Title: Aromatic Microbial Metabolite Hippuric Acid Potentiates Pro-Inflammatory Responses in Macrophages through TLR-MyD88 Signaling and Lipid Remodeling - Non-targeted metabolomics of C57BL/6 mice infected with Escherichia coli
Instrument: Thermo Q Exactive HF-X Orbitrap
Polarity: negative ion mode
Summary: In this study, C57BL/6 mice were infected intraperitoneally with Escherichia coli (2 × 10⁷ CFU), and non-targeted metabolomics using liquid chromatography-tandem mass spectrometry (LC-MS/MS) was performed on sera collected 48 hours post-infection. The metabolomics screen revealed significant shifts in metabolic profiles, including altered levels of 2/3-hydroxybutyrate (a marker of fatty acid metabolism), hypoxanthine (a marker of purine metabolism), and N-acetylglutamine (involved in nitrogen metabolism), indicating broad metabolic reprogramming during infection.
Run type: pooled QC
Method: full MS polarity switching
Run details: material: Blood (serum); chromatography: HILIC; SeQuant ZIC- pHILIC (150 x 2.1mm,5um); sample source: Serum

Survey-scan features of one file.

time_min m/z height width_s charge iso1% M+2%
0.22 166.054 8.2e6 6 - - -
0.26 93.035 6.2e6 6 - - -
0.32 93.035 6.4e6 10 - - -
0.43 166.054 8.6e6 10 - - -
0.47 93.035 6.6e6 13 - - -
0.56 94.981 1.1e7 5 - - -
0.56 91.022 4.6e6 6 - - -
0.72 93.035 6.6e6 5 - - -
0.74 166.054 8.7e6 19 - - -
0.81 166.054 8.7e6 5 - - -
0.83 94.981 1.1e7 19 - - -
0.91 94.981 1.1e7 11 - - -
0.91 93.035 6.4e6 8 - - -
1.00 93.035 6.5e6 5 - - -
1.02 91.022 4.5e6 3 - - -
1.06 94.981 1.1e7 5 - - -
1.08 166.054 8.7e6 22 - - -
1.10 91.022 5.2e6 24 - - -
1.23 465.305 9.4e6 7 1 24 4
1.23 278.225 7.6e6 7 2 33 -
1.23 325.184 4.8e6 7 1 18 -
1.23 266.225 4.5e6 7 2 40 -
1.25 265.148 8.9e6 8 1 13 -
1.25 333.257 8.1e6 7 1 18 -
1.25 311.169 4.7e6 8 - - -
1.27 327.233 1.5e8 8 1 23 3
1.27 331.265 4.2e6 9 - - -
1.29 281.249 9.5e8 9 1 19 2
1.29 283.264 2.6e8 8 1 19 1
1.29 303.233 7.1e7 8 1 23 2
1.29 329.249 1.7e7 9 1 24 -
1.29 305.249 1.5e7 8 1 18 -
1.29 309.280 1.4e7 9 1 31 -
1.29 269.249 1.3e7 8 1 21 -
1.29 307.264 1.0e7 8 1 19 -
1.29 70.313 8.7e6 8 - - -
1.30 255.233 8.9e8 8 1 17 1
1.30 279.233 8.1e8 9 1 19 2
1.30 253.218 2.4e8 8 1 17 3
1.30 277.218 7.4e7 8 1 16 9
1.30 319.228 4.1e7 8 1 20 2
1.30 301.217 1.9e7 8 1 22 -
1.30 267.233 1.4e7 9 1 16 -
1.30 343.228 1.4e7 8 1 25 -
1.30 70.314 7.9e6 9 - - -
1.30 69.809 7.0e6 9 - - -
1.30 69.810 6.4e6 9 - - -
1.30 297.243 5.9e6 9 1 26 -
1.30 249.186 4.3e6 7 - - -
1.32 227.202 9.1e7 8 1 14 1
1.32 225.186 2.1e7 8 1 13 -
1.32 241.218 1.0e7 9 1 19 -
1.32 277.181 9.5e6 8 1 20 -
1.32 251.202 8.5e6 9 1 21 20
1.32 241.181 8.4e6 9 1 18 -
1.32 239.166 7.5e6 8 1 14 -
1.32 317.212 7.3e6 9 1 35 -
1.32 237.150 5.6e6 7 1 14 -
1.32 295.228 4.5e6 11 1 28 -
1.34 199.170 1.6e7 8 1 14 -
1.34 223.171 9.0e6 9 1 16 -
1.34 271.228 4.9e6 10 1 18 -
1.36 165.041 1.8e7 4 - - -
1.36 197.155 5.0e6 7 1 16 -
1.38 695.429 5.9e7 6 1 43 10
1.38 239.060 1.9e7 18 1 6 10
1.38 223.028 1.8e7 4 1 5 8
1.38 313.079 9.1e6 9 - - -
1.38 91.022 7.1e6 10 - - -
1.38 347.210 6.9e6 7 2 35 -
1.38 171.139 5.4e6 20 1 15 -
1.40 373.045 5.7e6 12 1 22 14
1.40 297.047 5.4e6 10 - - -
1.42 157.123 1.9e7 6 1 7 -
1.42 143.108 6.0e6 32 1 10 -
1.43 498.290 8.7e6 18 1 26 -
1.43 281.241 5.5e6 11 - - -
1.43 112.986 4.4e6 9 - - -
1.47 279.233 2.5e8 9 - - -
1.47 143.108 8.1e6 19 1 8 -
1.47 818.558 7.7e6 19 1 50 16
1.51 253.218 7.3e7 10 - - -
1.53 227.202 3.0e7 10 - - -
1.53 512.269 5.7e6 25 - - -
1.53 299.026 4.7e6 23 - - -
1.57 165.041 1.9e7 4 1 4 -
1.57 321.044 5.3e6 22 1 19 -
1.60 91.022 6.2e6 15 - - -
1.68 187.007 2.1e7 18 1 7 4
1.68 93.035 6.7e6 44 - - -
1.70 165.041 1.5e7 16 - - -
1.73 172.991 2.2e7 20 - - -
1.73 524.279 1.1e7 19 1 31 5
1.75 514.285 5.4e7 18 1 29 5
1.75 500.279 8.9e6 19 1 33 4
1.75 391.286 6.2e6 19 1 25 5
1.75 112.986 4.4e6 10 - - -
1.79 129.056 1.7e7 16 1 6 -
1.81 584.358 3.8e7 18 1 31 5
1.81 437.268 2.5e7 16 1 21 3
1.81 628.327 1.3e7 19 1 34 7
1.81 476.279 8.2e6 19 1 23 5
1.81 522.357 5.6e6 16 1 28 5
1.81 115.076 5.5e6 27 1 6 15
1.83 582.343 2.0e7 17 1 32 -
1.83 604.327 1.3e7 18 1 34 -
1.83 518.326 1.1e7 15 - - -
1.83 463.284 8.2e6 17 1 18 -
1.83 457.237 7.2e6 18 - - -
1.83 188.986 6.9e6 11 1 8 5
1.83 481.236 6.4e6 19 - - -
1.84 580.327 6.6e7 16 1 29 -
1.84 433.236 4.3e7 17 1 23 3
1.84 459.252 1.4e7 17 1 36 -
1.84 488.279 5.1e6 16 - - -
1.88 435.252 3.9e7 17 1 21 3
1.88 494.326 1.9e7 13 1 25 4
1.88 206.082 5.8e6 7 1 11 -
1.88 115.040 5.3e6 3 1 10 -
1.88 78.959 4.8e6 12 - - -
1.90 556.326 1.1e8 13 1 27 5
1.90 409.236 7.0e7 13 1 21 2
1.90 464.279 1.0e7 13 1 24 4
1.90 172.098 8.8e6 9 1 10 -
1.90 468.250 4.9e6 13 1 23 -
1.92 115.040 1.1e7 4 1 5 -
1.92 187.007 8.2e6 12 - - -
1.94 407.281 3.6e7 6 1 25 3
1.94 158.082 7.5e6 3 - - -
1.94 101.061 5.9e6 8 - - -
1.94 237.125 4.6e6 26 1 13 -
1.96 192.067 2.8e7 4 1 10 -
1.96 117.056 1.8e7 3 - - -
1.96 91.022 1.2e7 50 - - -
1.96 178.051 9.1e6 4 - - -
1.96 87.045 7.3e6 8 - - -
1.96 190.055 6.2e6 3 - - -
1.96 393.265 4.6e6 3 1 24 -
1.99 166.054 9.9e6 6 1 5 -
1.99 75.009 8.3e6 3 - - -
2.05 172.991 8.1e6 10 - - -
2.09 75.009 2.7e8 4 1 4 1
2.12 75.009 3.3e8 3 1 0 1
2.12 187.007 4.2e6 22 - - -
2.14 75.009 3.3e8 4 1 0 1
2.18 75.009 3.8e8 3 1 0 1
2.20 75.009 4.1e8 4 1 0 1
2.22 75.009 4.3e8 4 1 0 1
2.24 75.009 4.3e8 4 1 0 1
2.26 75.009 4.2e8 4 1 0 1
2.29 75.009 4.2e8 7 1 3 1
2.37 184.071 5.0e6 7 - - -
2.39 75.009 3.7e8 4 1 3 -
2.42 75.009 3.9e8 6 - - -
2.48 75.009 3.3e8 4 - - -
2.50 256.236 8.4e6 11 - - -
2.52 75.009 3.6e8 12 - - -
2.52 187.007 4.5e6 4 - - -
2.55 253.217 1.3e7 32 1 16 -
2.55 94.981 1.2e7 10 - - -
2.55 126.061 6.1e6 10 - - -
2.55 219.175 4.2e6 66 - - -
2.57 184.071 1.0e7 12 - - -
2.57 76.012 7.0e6 7 - - -
2.57 143.108 4.8e6 58 - - -
2.57 157.123 4.4e6 69 - - -
2.57 101.061 4.3e6 12 - - -
2.59 227.202 6.5e6 37 1 16 -
2.59 115.076 4.5e6 60 - - -
2.61 255.233 5.5e7 32 - - -
2.61 281.249 5.5e7 32 1 18 2
2.61 279.233 4.3e7 34 1 22 2
2.61 283.264 1.6e7 36 1 18 2
2.61 327.233 7.4e6 31 1 23 -
2.61 187.007 5.0e6 20 - - -
2.63 75.009 2.9e8 8 - - -
2.67 126.061 1.4e7 7 - - -
2.70 76.012 6.1e6 7 - - -
2.72 192.067 9.5e6 9 1 11 -
2.72 121.029 7.6e6 12 - - -
2.74 93.035 1.0e7 62 - - -
2.76 556.326 3.7e7 28 1 24 5
2.76 409.236 2.4e7 30 1 20 3
2.76 580.326 2.3e7 32 1 28 -
2.76 514.285 1.9e7 19 1 26 4
2.76 433.236 1.5e7 34 1 26 3
2.76 435.252 1.4e7 32 1 21 3
2.76 94.981 1.3e7 15 - - -
2.76 584.358 1.2e7 37 1 28 7
2.76 437.268 7.5e6 41 1 25 -
2.76 582.343 6.6e6 38 1 33 -
2.76 494.326 6.5e6 21 1 29 4
2.76 237.125 6.0e6 16 1 12 -
2.76 459.252 5.3e6 26 1 30 -
2.76 604.327 4.6e6 35 1 29 -
2.78 126.061 7.5e7 4 1 7 -
2.78 178.051 2.9e7 4 - - -
2.78 121.029 1.4e7 4 1 6 -
2.78 112.986 7.3e6 9 - - -
2.78 129.056 7.2e6 20 1 5 -
2.78 144.066 5.0e6 3 - - -
2.80 184.071 3.6e8 4 1 0 -
2.80 178.051 8.7e7 8 1 9 -
2.80 407.281 6.2e7 4 1 24 3
2.80 87.045 2.4e7 4 1 4 -
2.80 117.056 1.7e7 12 1 4 -
2.80 140.081 1.5e7 4 - - -
2.80 183.068 1.5e7 4 - - -
2.80 393.265 8.9e6 6 1 19 -
2.80 176.039 8.6e6 3 - - -
2.80 121.041 7.5e6 4 - - -
2.80 146.028 5.3e6 3 - - -
2.80 101.061 4.5e6 21 - - -
2.81 202.051 5.0e7 3 1 13 -
2.81 188.072 3.2e7 4 1 10 -
2.81 251.129 2.3e7 4 - - -
2.81 245.093 1.7e7 3 1 11 -
2.81 104.043 1.5e7 4 1 11 -
2.81 221.074 1.1e7 4 2 14 -
2.81 264.137 8.7e6 4 1 9 -
2.81 85.030 6.3e6 4 - - -
2.81 295.119 6.1e6 4 - - -
2.83 212.002 3.1e8 4 1 9 4
2.83 125.036 2.3e7 4 - - -
2.83 142.051 1.3e7 4 - - -
2.83 175.072 5.0e6 6 - - -
2.85 75.009 1.7e8 4 1 3 -
2.85 151.051 7.4e6 3 1 7 -
2.85 110.976 4.2e6 7 - - -
2.89 87.009 2.2e8 3 1 4 1
2.89 75.009 1.6e8 4 1 3 -
2.91 87.009 2.0e8 7 1 4 1
2.93 87.009 1.7e8 7 1 2 1
2.93 75.009 1.5e8 6 - - -
2.93 281.249 1.1e7 18 - - -
2.98 75.009 1.2e8 6 - - -
2.98 204.067 1.6e7 7 1 11 -
3.06 103.040 6.9e6 4 - - -
3.08 75.009 1.2e8 10 - - -
3.08 94.981 1.3e7 11 - - -
3.08 91.022 6.0e6 29 - - -
3.09 283.082 6.4e6 11 1 16 -
3.15 75.009 1.0e8 12 - - -
3.15 103.040 2.2e7 4 - - -
3.15 94.981 1.4e7 12 - - -
3.15 179.035 5.9e6 8 1 9 -
3.19 168.999 5.4e6 8 1 3 11
3.23 218.103 1.3e7 4 - - -
3.28 103.040 1.3e8 3 - - -
3.28 89.024 2.1e7 3 - - -
3.30 103.040 1.5e8 4 1 6 -
3.30 75.009 7.9e7 4 - - -
3.30 166.054 7.5e6 9 - - -
3.30 212.002 6.5e6 28 - - -
3.32 89.024 8.0e7 3 - - -
3.32 218.103 1.6e7 7 1 9 -
3.34 166.018 2.0e7 9 1 4 4
3.34 201.058 7.0e6 4 - - -
3.36 103.040 1.8e8 18 1 5 1
3.36 94.981 1.4e7 6 - - -
3.38 89.024 3.0e8 3 - - -
3.38 111.020 1.9e7 9 1 4 -
3.39 89.024 4.1e8 4 - - -
3.39 75.009 6.0e7 16 - - -
3.41 187.042 1.3e7 4 - - -
3.41 201.058 1.1e7 10 1 9 1
3.41 166.054 7.2e6 7 - - -
3.43 89.024 6.1e8 4 - - -
3.47 89.024 9.5e8 4 - - -
3.49 89.024 1.1e9 4 - - -
3.52 89.023 9.4e6 7 - - -
3.52 89.017 4.9e6 4 - - -
3.56 89.024 1.7e9 7 1 5 1
3.60 187.042 5.5e7 11 - - -
3.62 89.024 2.1e9 4 - - -
3.64 103.040 6.8e7 10 - - -
3.65 89.031 8.1e6 3 - - -
3.65 89.029 5.9e6 7 - - -
3.65 89.019 5.6e6 11 - - -
3.69 89.024 2.5e9 7 1 0 1
3.73 89.024 2.4e9 7 1 4 1
3.73 187.042 8.5e7 8 1 6 -
3.73 186.045 2.1e7 10 1 6 25
3.73 221.012 6.4e6 8 - - -
3.75 75.009 1.1e7 3 - - -
3.75 166.054 8.3e6 20 - - -
3.80 89.024 1.2e9 8 - - -
3.82 89.024 9.9e8 9 - - -
3.82 181.051 1.9e7 9 1 9 -
3.84 91.029 7.0e6 10 - - -
3.86 75.009 9.9e6 6 1 3 -
3.86 166.054 8.5e6 4 - - -
3.90 93.034 6.4e6 28 - - -
3.92 103.040 4.4e7 3 - - -
3.94 103.040 4.1e7 4 - - -
3.94 166.054 9.2e6 17 - - -
3.97 103.040 4.0e7 4 - - -
3.97 94.981 1.5e7 21 - - -
3.97 93.035 7.0e6 4 - - -
3.97 235.082 6.7e6 4 - - -
3.97 91.022 5.4e6 7 - - -
4.03 89.024 3.5e8 6 - - -
4.05 103.040 3.0e7 8 - - -
4.07 93.035 7.4e6 19 - - -
4.12 235.082 1.7e7 15 1 9 1
4.18 89.024 2.6e8 4 1 3 2
4.22 89.024 2.6e8 9 1 3 2
4.23 94.981 1.5e7 12 - - -
4.27 112.052 6.5e6 15 1 4 -
4.31 103.040 2.2e7 26 - - -
4.31 91.040 1.1e7 7 - - -
4.31 166.054 9.5e6 13 - - -
4.35 135.066 8.8e6 6 - - -
4.35 93.035 6.8e6 4 - - -
4.35 91.022 5.4e6 8 - - -
4.37 89.024 2.4e8 11 - - -
4.37 75.009 5.4e6 8 - - -
4.37 116.035 4.5e6 11 1 4 -
4.38 91.040 1.5e7 4 - - -
4.44 94.981 1.6e7 13 - - -
4.50 89.024 2.3e8 4 - - -
4.50 94.981 1.6e7 3 - - -
4.52 166.054 9.7e6 18 - - -
4.52 91.022 5.3e6 9 - - -
4.53 135.066 4.0e7 9 1 5 1
4.55 87.045 4.2e6 17 1 7 5
4.59 128.035 1.1e7 6 - - -
4.61 89.024 2.3e8 11 - - -
4.63 135.066 3.7e7 9 - - -
4.63 93.035 7.0e6 20 - - -
4.65 111.020 5.1e6 6 - - -
4.67 128.035 2.0e7 4 - - -
4.67 243.062 5.3e6 7 - - -
4.68 103.040 1.8e7 6 - - -
4.74 89.024 1.8e8 4 - - -
4.74 103.040 1.5e7 9 - - -
4.74 166.054 9.2e6 6 - - -
4.76 124.991 1.7e7 6 - - -
4.78 89.024 2.0e8 10 - - -
4.81 128.035 2.9e7 7 1 5 1
4.81 103.015 1.2e7 4 - - -
4.81 243.062 7.8e6 17 1 10 -
4.81 93.035 6.8e6 7 1 7 -
4.83 111.020 8.6e6 19 1 4 -
4.85 124.991 2.8e7 6 - - -
4.87 89.024 1.9e8 8 - - -
4.89 128.035 2.8e7 9 1 5 -
4.89 94.981 1.6e7 13 - - -
4.93 124.991 2.9e7 18 1 2 5
4.95 89.024 1.4e8 4 - - -
4.95 103.015 2.1e7 3 1 2 -
4.98 128.035 2.5e7 6 - - -
4.98 103.015 2.1e7 11 1 2 -
5.04 89.024 1.1e8 11 - - -
5.08 103.040 6.0e6 7 - - -
5.10 94.981 1.6e7 8 - - -
5.11 166.054 9.9e6 21 - - -
5.13 103.040 5.6e6 3 - - -
5.17 128.035 2.5e7 11 - - -
5.17 93.035 7.0e6 28 - - -
5.17 75.009 5.4e6 6 - - -
5.19 94.981 1.6e7 5 - - -
5.26 89.024 4.5e7 5 1 3 11
5.26 164.072 1.5e7 3 1 12 -
5.28 75.009 5.6e6 9 - - -
5.30 128.035 2.0e7 6 - - -
5.30 166.054 1.0e7 9 - - -
5.32 89.024 4.9e7 11 1 3 10
5.34 164.072 3.0e7 9 1 9 -
5.38 94.981 1.5e7 5 - - -
5.41 75.009 4.6e6 18 - - -
5.45 164.072 4.1e7 14 1 10 -
5.45 166.054 1.0e7 7 - - -
5.49 174.099 6.8e6 21 - - -
5.55 166.054 1.1e7 6 - - -
5.57 187.072 9.9e6 27 1 7 -
5.58 89.024 2.8e7 15 - - -
5.60 94.981 1.5e7 5 - - -
5.60 91.022 5.0e6 15 - - -
5.62 93.035 6.2e6 12 - - -
5.64 166.054 1.1e7 10 - - -
5.73 80.917 9.9e6 8 - - -
5.73 78.919 6.1e6 3 - - -
5.79 78.919 1.1e7 6 - - -
5.81 89.024 2.1e7 9 - - -
5.81 80.917 1.2e7 7 - - -
5.81 166.054 1.1e7 6 - - -
5.81 142.917 5.1e6 7 - - -
5.81 91.022 4.9e6 14 - - -
5.83 93.035 5.7e6 5 - - -
5.85 94.981 1.4e7 6 - - -
5.85 78.919 1.2e7 5 - - -
5.87 166.054 1.1e7 6 - - -
5.87 130.087 6.1e6 6 - - -
5.88 80.917 1.9e7 5 - - -
5.88 94.981 1.5e7 11 - - -
5.88 93.035 5.8e6 25 - - -
5.90 78.919 1.6e7 8 - - -
5.90 219.175 5.0e6 116 - - -
5.92 130.087 1.5e7 4 - - -
